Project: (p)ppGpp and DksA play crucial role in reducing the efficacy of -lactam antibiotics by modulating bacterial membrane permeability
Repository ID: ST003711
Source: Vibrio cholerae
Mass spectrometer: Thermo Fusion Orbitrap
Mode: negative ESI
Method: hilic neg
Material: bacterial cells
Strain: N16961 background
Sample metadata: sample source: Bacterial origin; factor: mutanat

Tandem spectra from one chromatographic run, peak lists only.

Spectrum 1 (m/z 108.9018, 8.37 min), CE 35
(101.1826 100), (98.1628 82),
(71.9098 95), (60.3506 95),
(55.5986 82), (52.2547 88)

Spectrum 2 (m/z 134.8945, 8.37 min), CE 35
(134.8940 100), (124.8280 38),
(99.9254 61), (92.0250 43),
(89.0358 37), (79.9951 44),
(59.0134 97)

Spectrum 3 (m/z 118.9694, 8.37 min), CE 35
(59.0135 100)

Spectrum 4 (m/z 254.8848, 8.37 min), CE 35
(215.1879 3), (156.9904 7),
(116.9717 4), (59.0135 100)

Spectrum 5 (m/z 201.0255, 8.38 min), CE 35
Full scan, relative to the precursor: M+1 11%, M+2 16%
(155.3085 16), (134.5146 16),
(101.6114 18), (93.3610 16),
(88.4957 15), (60.1447 15),
(59.3448 17), (59.0135 100)

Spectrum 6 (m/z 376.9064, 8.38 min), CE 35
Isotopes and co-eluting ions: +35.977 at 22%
(150.0101 20), (149.9909 25),
(149.9787 26), (141.0163 56),
(88.9064 21), (59.0135 100)

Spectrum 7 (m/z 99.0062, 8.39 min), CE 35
(60.9927 92), (59.0135 100),
(57.9814 18)

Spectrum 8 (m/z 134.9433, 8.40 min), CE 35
(99.9255 54), (59.0134 100)

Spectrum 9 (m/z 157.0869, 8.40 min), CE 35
(59.0135 100)

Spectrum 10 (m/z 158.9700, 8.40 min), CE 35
(107.1011 1), (82.8982 1),
(75.8955 1), (61.0176 5),
(60.9927 2), (60.0167 4),
(59.0135 100)

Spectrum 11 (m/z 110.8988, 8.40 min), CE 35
(105.1682 92), (98.4590 81),
(73.2275 94), (68.1292 81),
(67.3021 86), (66.4863 86),
(57.9396 100), (53.3054 84)

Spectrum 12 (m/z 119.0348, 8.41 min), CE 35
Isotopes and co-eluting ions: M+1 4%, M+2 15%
(59.0135 100)

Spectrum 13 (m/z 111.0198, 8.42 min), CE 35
(111.0195 100), (89.5656 26),
(70.2980 29), (66.7790 31),
(56.2357 29)

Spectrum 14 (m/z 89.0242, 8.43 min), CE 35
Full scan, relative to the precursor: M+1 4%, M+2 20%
(89.0239 100), (86.8154 53),
(55.0873 52), (52.2633 55),
(50.6813 53)

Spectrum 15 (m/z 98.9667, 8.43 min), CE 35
(60.9928 100), (59.0134 58),
(58.0581 14), (49.9991 15)

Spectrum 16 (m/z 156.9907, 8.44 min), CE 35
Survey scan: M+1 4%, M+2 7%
(59.0135 100)

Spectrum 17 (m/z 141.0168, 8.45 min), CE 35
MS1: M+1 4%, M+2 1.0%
(59.0135 100)

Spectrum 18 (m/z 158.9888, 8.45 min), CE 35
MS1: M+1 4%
(105.8536 1), (76.0398 1),
(65.0232 2), (61.0177 6),
(60.9926 1), (60.0168 3),
(59.0135 100), (53.9317 1)

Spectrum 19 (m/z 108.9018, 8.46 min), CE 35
(95.1934 88), (91.8003 80),
(63.9502 88), (57.9109 100),
(52.7245 91)

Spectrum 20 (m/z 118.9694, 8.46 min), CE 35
(59.0135 100)

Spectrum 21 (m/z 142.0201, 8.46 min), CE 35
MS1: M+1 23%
(97.6020 3), (94.6244 3),
(82.1758 3), (60.0169 25),
(59.0135 100)

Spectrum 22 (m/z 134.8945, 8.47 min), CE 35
(134.8940 100), (111.8411 22),
(99.9254 23), (99.8934 23),
(59.0134 56)

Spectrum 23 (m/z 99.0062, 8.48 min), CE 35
(74.0604 24), (72.9011 20),
(60.9927 100), (59.0134 88)

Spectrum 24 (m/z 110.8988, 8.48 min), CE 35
(106.2099 79), (99.6563 75),
(98.2226 85), (93.3447 100),
(88.2811 83), (82.7052 79),
(63.4805 84)

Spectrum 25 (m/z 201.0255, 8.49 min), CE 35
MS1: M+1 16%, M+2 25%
(158.8468 17), (133.8862 19),
(102.0677 17), (65.9602 18),
(59.0135 100), (52.0403 17)

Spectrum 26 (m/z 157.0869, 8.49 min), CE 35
(59.0135 100)

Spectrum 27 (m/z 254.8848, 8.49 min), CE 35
(223.8296 3), (203.1889 3),
(156.9904 4), (59.0135 100),
(57.8993 3)

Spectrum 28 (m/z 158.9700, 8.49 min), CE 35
(106.8933 2), (69.0366 1),
(61.0175 5), (60.0167 3),
(59.0135 100)

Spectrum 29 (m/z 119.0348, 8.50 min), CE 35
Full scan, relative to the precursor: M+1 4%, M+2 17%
(59.0135 100)

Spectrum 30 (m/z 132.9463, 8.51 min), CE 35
(115.0030 52), (71.0134 34),
(69.0583 16), (59.0135 100)

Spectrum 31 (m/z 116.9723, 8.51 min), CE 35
(100.8827 23), (99.9252 44),
(59.0135 100)

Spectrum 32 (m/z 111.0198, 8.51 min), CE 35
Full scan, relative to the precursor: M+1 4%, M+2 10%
(111.0195 100), (106.8714 34),
(101.2864 36), (66.4424 33),
(64.8784 39), (54.3653 40)

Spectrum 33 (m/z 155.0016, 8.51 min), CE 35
(76.9695 2), (59.0135 100)

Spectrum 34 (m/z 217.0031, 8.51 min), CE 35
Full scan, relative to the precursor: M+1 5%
(174.9921 17), (95.7845 8),
(75.2471 9), (62.1405 8),
(59.0135 100)

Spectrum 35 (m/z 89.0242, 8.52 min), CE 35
(89.0238 100), (84.1516 39),
(81.5781 32), (78.2598 36),
(75.2840 32), (71.3307 32),
(69.9808 31), (62.3789 38),
(57.2670 33), (51.8569 35),
(51.8348 30), (51.2162 34),
(50.4972 30)

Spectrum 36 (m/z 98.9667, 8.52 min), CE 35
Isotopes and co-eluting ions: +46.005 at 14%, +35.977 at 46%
(76.0771 25), (75.9330 24),
(60.9926 89), (60.0335 25),
(59.0133 100)

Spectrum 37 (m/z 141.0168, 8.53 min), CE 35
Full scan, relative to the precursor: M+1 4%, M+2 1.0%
(59.0135 100)

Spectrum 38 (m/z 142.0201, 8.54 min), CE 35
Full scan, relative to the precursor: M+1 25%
(140.5195 3), (85.7203 3),
(77.8489 4), (75.9702 3),
(73.3898 3), (71.1512 3),
(70.4120 3), (60.0169 21),
(59.0135 100)

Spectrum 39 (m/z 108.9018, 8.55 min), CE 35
(95.9237 100), (81.9342 98),
(51.7511 91)

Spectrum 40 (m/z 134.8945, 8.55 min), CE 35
(134.8940 96), (99.9254 76),
(92.0248 46), (59.0134 100)

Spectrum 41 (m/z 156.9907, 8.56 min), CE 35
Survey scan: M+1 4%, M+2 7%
(59.0135 100)

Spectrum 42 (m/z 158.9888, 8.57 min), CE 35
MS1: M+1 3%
(61.0176 4), (60.0167 2),
(59.0135 100), (56.9871 1)

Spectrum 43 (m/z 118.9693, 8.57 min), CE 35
(59.0135 100)

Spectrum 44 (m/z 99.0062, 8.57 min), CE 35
(68.0101 25), (60.9926 100),
(59.0134 99), (55.0290 23)

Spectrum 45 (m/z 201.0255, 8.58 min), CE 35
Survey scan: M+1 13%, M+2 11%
(135.8301 19), (105.8417 20),
(78.2993 17), (69.6513 16),
(66.1272 17), (63.2452 14),
(63.1937 19), (62.6947 18),
(59.0135 100)

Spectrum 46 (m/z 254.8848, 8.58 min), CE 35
(156.9904 6), (131.0821 3),
(113.0998 3), (59.0135 100)

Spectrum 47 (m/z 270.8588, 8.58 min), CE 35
(260.1209 37), (211.8471 37),
(173.1033 43), (131.0821 100)

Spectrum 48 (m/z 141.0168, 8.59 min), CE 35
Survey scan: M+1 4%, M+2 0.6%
(59.0135 100)

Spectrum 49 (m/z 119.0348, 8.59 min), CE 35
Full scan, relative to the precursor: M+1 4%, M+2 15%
(59.0135 100)

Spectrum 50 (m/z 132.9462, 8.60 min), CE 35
(115.0031 67), (109.8244 19),
(91.7695 18), (88.3988 19),
(84.5392 17), (84.4354 18),
(74.7654 17), (71.0133 54),
(66.8533 21), (59.0135 100),
(55.3708 19), (53.8516 16)

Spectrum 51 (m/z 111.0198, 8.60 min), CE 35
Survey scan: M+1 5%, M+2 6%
(111.0194 100), (102.5710 45),
(59.9144 44)

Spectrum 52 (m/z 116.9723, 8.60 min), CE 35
(100.7703 31), (99.9253 59),
(80.8514 29), (73.0289 72),
(69.1910 33), (63.7335 29),
(60.4367 34), (59.0133 100)

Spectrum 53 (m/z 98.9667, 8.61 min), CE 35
(75.1037 16), (60.9928 100),
(59.0782 17), (59.0135 88)

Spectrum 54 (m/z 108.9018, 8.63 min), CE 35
(85.0677 83), (84.9906 78),
(55.0555 100), (54.9419 77)

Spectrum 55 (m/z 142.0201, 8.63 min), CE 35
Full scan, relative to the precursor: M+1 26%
(79.0668 3), (71.9983 3),
(60.0169 21), (59.0135 100),
(53.9109 3)

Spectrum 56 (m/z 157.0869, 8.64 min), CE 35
(59.0135 100)

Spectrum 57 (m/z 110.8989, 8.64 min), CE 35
(79.0971 95), (72.1901 100),
(61.2360 90), (53.8443 95)

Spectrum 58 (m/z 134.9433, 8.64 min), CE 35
(126.0917 40), (114.8789 40),
(113.0042 48), (99.9252 80),
(84.1189 43), (69.8807 40),
(59.0134 100)

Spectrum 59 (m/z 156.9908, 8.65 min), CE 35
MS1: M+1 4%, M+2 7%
(59.0135 100)

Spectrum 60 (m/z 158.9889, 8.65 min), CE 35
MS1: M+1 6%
(61.0175 6), (60.9927 2),
(60.0167 2), (59.0135 100)

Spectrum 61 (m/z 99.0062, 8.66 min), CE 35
(82.5234 21), (62.7447 22),
(60.9927 100), (59.0134 71),
(56.8133 20), (56.4509 19)

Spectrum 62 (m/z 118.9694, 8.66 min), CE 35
(59.0135 100)

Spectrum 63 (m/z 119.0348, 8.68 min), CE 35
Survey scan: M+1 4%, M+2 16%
(59.0135 100)
